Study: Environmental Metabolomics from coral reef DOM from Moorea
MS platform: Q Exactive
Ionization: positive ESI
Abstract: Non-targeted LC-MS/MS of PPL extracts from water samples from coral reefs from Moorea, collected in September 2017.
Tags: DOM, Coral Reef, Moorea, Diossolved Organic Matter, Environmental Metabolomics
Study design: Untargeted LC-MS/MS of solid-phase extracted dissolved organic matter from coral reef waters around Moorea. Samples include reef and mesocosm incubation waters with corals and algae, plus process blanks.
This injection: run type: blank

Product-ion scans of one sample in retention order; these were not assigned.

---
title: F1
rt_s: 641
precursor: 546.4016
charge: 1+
mz: [80.9482,85.1015,87.0443,89.0600,121.0652,133.0862,147.0809,165.0911,177.1128,216.9230,247.2054,291.2323,403.2315,529.3737]
intensity: [130,261,146,999,429,807,160,245,224,117,271,371,237,224]

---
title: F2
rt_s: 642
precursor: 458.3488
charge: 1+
mz: [85.1015,89.0600,93.0701,121.0651,133.0862,147.0809,165.0914,177.1125,209.1178,227.1291,247.2066,291.2324,315.1808,441.3217]
intensity: [215,721,54,800,553,49,567,84,203,41,177,209,999,267]

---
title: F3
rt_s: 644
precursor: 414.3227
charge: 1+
mz: [82.9450,85.1015,89.0600,90.9767,93.0705,121.0652,133.0862,165.0913,209.1176,247.2065,271.1544,291.2327,396.4203,397.3000]
intensity: [60,251,476,48,42,713,251,521,152,48,999,55,73,39]

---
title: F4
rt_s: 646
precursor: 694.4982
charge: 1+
mz: [327.0783,383.1420,439.2045,495.2672,551.3293,607.3940,663.4562]
intensity: [117,278,574,999,499,442,305]

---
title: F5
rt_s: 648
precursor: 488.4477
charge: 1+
mz: [80.9483,81.0702,90.9767,91.0542,93.0702,97.1013,105.0701,110.0968,133.1015,150.1283,151.1122,168.1388,216.9236,338.3432]
intensity: [90,54,106,101,999,61,78,193,855,161,659,351,87,138]

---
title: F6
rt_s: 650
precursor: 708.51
mz: [327.0786,383.1424,439.2047,495.2675,551.3300,607.3931,663.4565]
intensity: [107,272,518,999,559,571,389]

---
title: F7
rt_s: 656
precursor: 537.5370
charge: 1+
mz: [281.2957,282.2798,299.3062,537.5358]
intensity: [300,999,203,59]

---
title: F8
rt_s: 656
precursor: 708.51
mz: [327.0789,383.1422,439.2046,495.2673,551.3302,607.3927,663.4564]
intensity: [137,305,599,999,432,480,322]

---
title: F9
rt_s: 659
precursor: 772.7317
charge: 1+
mz: [210.1859,227.2128,474.4313,491.4587]
intensity: [999,199,49,134]

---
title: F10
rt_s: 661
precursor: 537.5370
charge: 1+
mz: [281.2956,282.2796,299.3060,537.5359]
intensity: [296,999,217,56]

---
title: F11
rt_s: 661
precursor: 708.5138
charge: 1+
mz: [91.9274,327.0790,383.1432,439.2037,495.2672,551.3301,607.3922,663.4558]
intensity: [31,109,290,627,999,646,725,481]

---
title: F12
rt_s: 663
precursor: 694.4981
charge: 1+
mz: [327.0782,383.1412,439.2048,495.2672,551.3300,607.3928,663.4581]
intensity: [137,295,580,999,445,308,260]

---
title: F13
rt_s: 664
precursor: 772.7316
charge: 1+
mz: [210.1859,227.2125,474.4328,491.4589]
intensity: [999,226,67,149]

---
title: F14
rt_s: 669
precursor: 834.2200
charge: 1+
mz: [91.0577,149.0456,167.0555,223.0646,225.0437,239.0954,268.9788,281.0512,285.0102,299.0624,355.0711,359.0299,371.1022,429.0911]
intensity: [895,103,306,253,363,77,100,101,778,933,999,650,178,232]

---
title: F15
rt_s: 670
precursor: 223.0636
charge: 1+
mz: [158.5385,223.0643]
intensity: [97,999]

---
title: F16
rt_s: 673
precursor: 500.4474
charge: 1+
mz: [93.0704,95.0858,105.0706,107.0859,110.0969,119.0859,131.0861,145.1017,159.1175,161.1331,187.1488,204.1753,236.2010,468.4209]
intensity: [202,117,129,129,234,190,247,411,144,161,999,360,138,117]

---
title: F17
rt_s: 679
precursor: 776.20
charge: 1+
mz: [91.0576,149.0451,167.0558,186.1493,223.0648,225.0438,285.0102,299.0620,344.9786,355.0708,359.0290,371.0650,418.9971,445.0831]
intensity: [999,156,442,294,176,380,829,890,235,868,449,372,302,165]

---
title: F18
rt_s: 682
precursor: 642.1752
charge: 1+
mz: [91.0576,149.0455,163.0608,167.0560,181.0715,237.0797,239.0957,299.0622,344.9770,355.0733,371.0653,400.9848,418.9963,593.1219]
intensity: [149,109,450,294,999,328,118,150,74,77,325,77,331,263]

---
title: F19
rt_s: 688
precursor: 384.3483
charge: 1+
mz: [81.0702,83.0858,95.0857,97.1014,100.0759,109.1012,111.1169,114.0918,121.1014,135.1171,149.1326,303.3036,321.3158,338.3423]
intensity: [141,241,183,287,88,158,119,123,128,128,131,151,266,999]

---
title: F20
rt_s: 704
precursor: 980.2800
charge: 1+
mz: [91.0576,149.0453,167.0558,221.0847,225.0436,239.0955,281.0504,285.0098,299.0619,344.9775,355.0703,359.0295,415.0376,429.0895]
intensity: [449,189,411,121,329,444,129,236,999,138,356,539,122,270]

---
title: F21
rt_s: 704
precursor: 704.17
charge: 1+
mz: [91.0577,107.0524,225.0437,237.0805,282.9947,359.0298,371.0660,445.0821]
intensity: [99,81,69,82,60,115,999,110]

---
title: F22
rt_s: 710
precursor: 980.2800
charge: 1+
mz: [91.0576,149.0450,167.0559,221.0844,225.0435,239.0956,281.0512,285.0100,299.0622,344.9768,355.0709,359.0295,415.0396,429.0898]
intensity: [472,151,427,140,331,498,114,205,999,144,342,585,116,227]

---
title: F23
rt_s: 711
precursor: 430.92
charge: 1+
mz: [90.9769,158.9646,226.9522]
intensity: [999,759,707]

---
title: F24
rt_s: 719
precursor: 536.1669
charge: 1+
mz: [91.0576,149.0453,167.0559,223.0644,225.0435,239.0956,281.0513,283.0309,299.0621,344.9775,359.0294,415.0378,503.1086]
intensity: [141,139,314,40,57,83,113,82,999,158,86,118,33]

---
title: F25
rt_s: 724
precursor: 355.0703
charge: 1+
mz: [82.9453,90.9769,91.0576,93.0369,114.0736,158.9647,218.9209,268.9798,285.0102,303.0221,355.0707]
intensity: [182,127,999,30,94,33,38,159,948,151,630]

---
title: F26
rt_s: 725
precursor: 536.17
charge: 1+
mz: [91.0576,149.0452,167.0558,223.0642,225.0435,239.0955,281.0511,283.0307,299.0620,344.9774,359.0294,415.0376,503.1089]
intensity: [110,136,295,43,44,83,112,62,999,163,89,138,42]

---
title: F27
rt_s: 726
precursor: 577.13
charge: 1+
mz: [91.0576,149.0455,167.0560,221.0851,225.0439,239.0956,281.0520,283.0312,285.0102,299.0621,344.9774,355.0710,415.0379,418.9960]
intensity: [804,188,525,269,88,999,105,104,599,736,193,720,149,318]

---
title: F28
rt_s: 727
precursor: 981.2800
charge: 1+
mz: [91.0576,149.0455,167.0559,225.0441,239.0958,240.0965,285.0102,299.0620,300.0620,355.0709,356.0713,359.0298,360.0304,429.0902]
intensity: [706,158,583,431,564,168,258,999,425,399,165,525,337,171]

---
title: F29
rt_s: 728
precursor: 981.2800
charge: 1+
mz: [91.0577,149.0456,167.0561,221.0844,225.0438,239.0957,240.0955,285.0110,299.0623,300.0627,355.0707,359.0298,360.0292,429.0914]
intensity: [678,220,526,170,446,542,156,316,999,417,304,460,198,190]

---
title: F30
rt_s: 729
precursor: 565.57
mz: [281.2958,282.2796,299.3061,309.3269,310.3109,327.3380,565.5693]
intensity: [270,979,205,290,999,206,124]

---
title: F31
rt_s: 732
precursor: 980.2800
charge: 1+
mz: [91.0576,149.0453,167.0559,221.0848,225.0437,239.0955,281.0512,285.0096,299.0620,344.9775,355.0710,359.0294,415.0372,429.0897]
intensity: [501,204,396,126,334,484,123,246,999,147,344,630,129,235]

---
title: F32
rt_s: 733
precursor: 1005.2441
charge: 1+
mz: [91.0577,167.0557,225.0435,287.0085,299.0612,300.0612,301.0599,302.0622,357.0715,358.0705,359.0685,361.0282,363.0247,1005.2468]
intensity: [272,121,52,132,89,75,112,54,152,132,52,134,87,999]

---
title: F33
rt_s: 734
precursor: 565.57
mz: [281.2957,282.2796,299.3062,309.3268,310.3109,327.3376,565.5679]
intensity: [282,935,208,288,999,202,130]

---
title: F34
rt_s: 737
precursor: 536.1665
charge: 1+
mz: [91.0575,149.0451,167.0559,223.0648,225.0438,239.0955,281.0512,283.0315,299.0622,344.9774,359.0288,415.0389]
intensity: [113,123,281,45,42,64,100,55,999,175,76,133]

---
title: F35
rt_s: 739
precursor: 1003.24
mz: [91.0576,285.0092,286.0100,287.0071,299.0628,300.0628,301.0595,355.0718,356.0721,357.0689,358.0694,360.0314,361.0276,1003.2469]
intensity: [999,354,286,419,442,282,533,327,480,717,300,281,424,889]

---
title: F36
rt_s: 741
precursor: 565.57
mz: [281.2956,282.2796,299.3059,309.3269,310.3108,327.3375,565.5676]
intensity: [304,949,234,306,999,226,130]

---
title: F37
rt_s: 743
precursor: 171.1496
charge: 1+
mz: [83.0859,89.0712,171.1496]
intensity: [110,667,999]

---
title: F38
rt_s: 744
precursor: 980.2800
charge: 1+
mz: [91.0576,149.0453,167.0560,221.0852,225.0436,239.0955,281.0519,285.0105,299.0623,344.9782,355.0709,359.0293,415.0368,429.0895]
intensity: [475,164,465,158,333,483,107,199,999,144,325,539,85,227]

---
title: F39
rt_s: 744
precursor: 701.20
mz: [91.0577,156.1750,167.0560,181.0717,225.0436,237.0801,238.0810,285.0104,299.0614,355.0698,359.0298,360.0308,429.0914,430.0900]
intensity: [272,342,103,83,94,999,499,93,90,117,261,288,153,243]

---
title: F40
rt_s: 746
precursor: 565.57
mz: [281.2958,282.2797,299.3061,309.3269,310.3109,327.3374,565.5678]
intensity: [310,999,254,310,997,202,147]

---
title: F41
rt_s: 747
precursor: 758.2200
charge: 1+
mz: [91.0576,149.0454,167.0558,221.0853,225.0433,239.0957,281.0515,285.0106,299.0621,344.9775,355.0721,359.0299,415.0374,429.0898]
intensity: [326,117,390,72,212,245,100,139,999,210,148,415,113,121]

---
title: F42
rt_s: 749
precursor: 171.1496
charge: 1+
mz: [83.0859,89.0712,171.1496]
intensity: [109,652,999]

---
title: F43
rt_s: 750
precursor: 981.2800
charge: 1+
mz: [91.0576,149.0453,167.0560,225.0437,239.0955,285.0103,299.0621,300.0627,355.0709,356.0718,359.0293,360.0302,429.0899,430.0912]
intensity: [554,190,447,441,469,221,999,446,336,208,500,270,200,177]

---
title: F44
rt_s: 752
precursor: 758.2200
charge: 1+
mz: [91.0577,149.0453,167.0559,221.0851,225.0437,239.0956,281.0513,285.0102,299.0622,344.9775,355.0710,359.0297,415.0379,429.0900]
intensity: [349,163,370,74,206,242,102,120,999,154,133,399,138,122]

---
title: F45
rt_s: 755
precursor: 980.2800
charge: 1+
mz: [91.0576,149.0453,167.0558,221.0858,225.0437,239.0956,281.0508,285.0103,299.0621,344.9770,355.0715,359.0298,415.0376,429.0889]
intensity: [480,180,438,132,371,486,102,190,999,143,419,601,133,205]

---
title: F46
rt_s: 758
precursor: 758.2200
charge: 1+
mz: [91.0576,149.0453,167.0559,221.0849,225.0436,239.0956,281.0513,285.0101,299.0622,344.9775,355.0710,359.0296,415.0378,429.0899]
intensity: [315,188,367,84,201,248,109,119,999,172,128,377,121,93]

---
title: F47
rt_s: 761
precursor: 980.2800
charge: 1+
mz: [91.0578,149.0454,167.0559,221.0856,225.0437,239.0956,281.0526,285.0099,299.0620,344.9783,355.0711,359.0298,415.0399,429.0893]
intensity: [540,192,519,203,516,553,105,243,999,151,483,724,162,284]

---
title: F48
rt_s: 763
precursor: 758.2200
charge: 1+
mz: [91.0576,149.0452,167.0558,221.0849,225.0435,239.0955,281.0511,285.0100,299.0620,344.9773,355.0707,359.0294,415.0376,429.0896]
intensity: [242,194,339,88,193,237,112,110,999,151,140,371,141,115]

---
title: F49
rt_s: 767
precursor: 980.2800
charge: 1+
mz: [91.0576,149.0452,167.0559,221.0852,225.0436,239.0959,281.0522,285.0096,299.0619,344.9769,355.0712,359.0297,415.0370,429.0901]
intensity: [506,211,477,179,391,549,125,227,999,143,501,567,121,294]

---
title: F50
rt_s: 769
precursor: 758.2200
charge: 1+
mz: [91.0576,149.0452,167.0559,221.0849,225.0435,239.0955,281.0511,285.0100,299.0620,344.9773,355.0709,359.0294,415.0377,429.0897]
intensity: [255,206,344,87,211,262,106,127,999,165,143,386,132,105]

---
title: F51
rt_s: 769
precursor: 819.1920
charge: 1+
mz: [91.0577,149.0451,167.0559,225.0436,239.0953,285.0098,299.0623,355.0706,356.0731,359.0306,360.0303,418.9972,419.9969,564.0754]
intensity: [999,309,582,213,519,289,284,350,342,202,203,263,242,230]

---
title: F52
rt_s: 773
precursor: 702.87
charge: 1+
mz: [90.9768,156.1752,158.9645,226.9522,227.2009,294.9390,362.9278,430.9145]
intensity: [352,143,513,999,139,42,178,43]

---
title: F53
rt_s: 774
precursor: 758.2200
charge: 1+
mz: [91.0576,149.0452,167.0558,221.0849,225.0435,239.0955,281.0511,285.0100,299.0620,344.9773,355.0708,359.0294,415.0377,429.0896]
intensity: [335,158,365,80,194,248,105,106,999,167,133,390,132,116]

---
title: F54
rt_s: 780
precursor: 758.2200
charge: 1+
mz: [91.0576,149.0452,167.0558,221.0847,225.0435,239.0954,281.0511,285.0099,299.0619,344.9773,355.0708,359.0293,415.0374,429.0895]
intensity: [330,145,355,73,199,250,101,103,999,158,136,376,138,118]

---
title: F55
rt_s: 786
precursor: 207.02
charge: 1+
mz: [115.9643,116.9723,133.9748,156.9911,165.1148,165.9912,184.0017]
intensity: [999,60,290,77,34,75,117]

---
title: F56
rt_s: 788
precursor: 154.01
mz: [84.9600,89.0022,90.0009,99.0063,99.9873,101.0116,102.9706,112.9669,112.9784,113.0168,113.9640,130.9777,130.9892,141.9590]
intensity: [999,268,633,206,117,495,199,654,114,143,230,210,120,125]
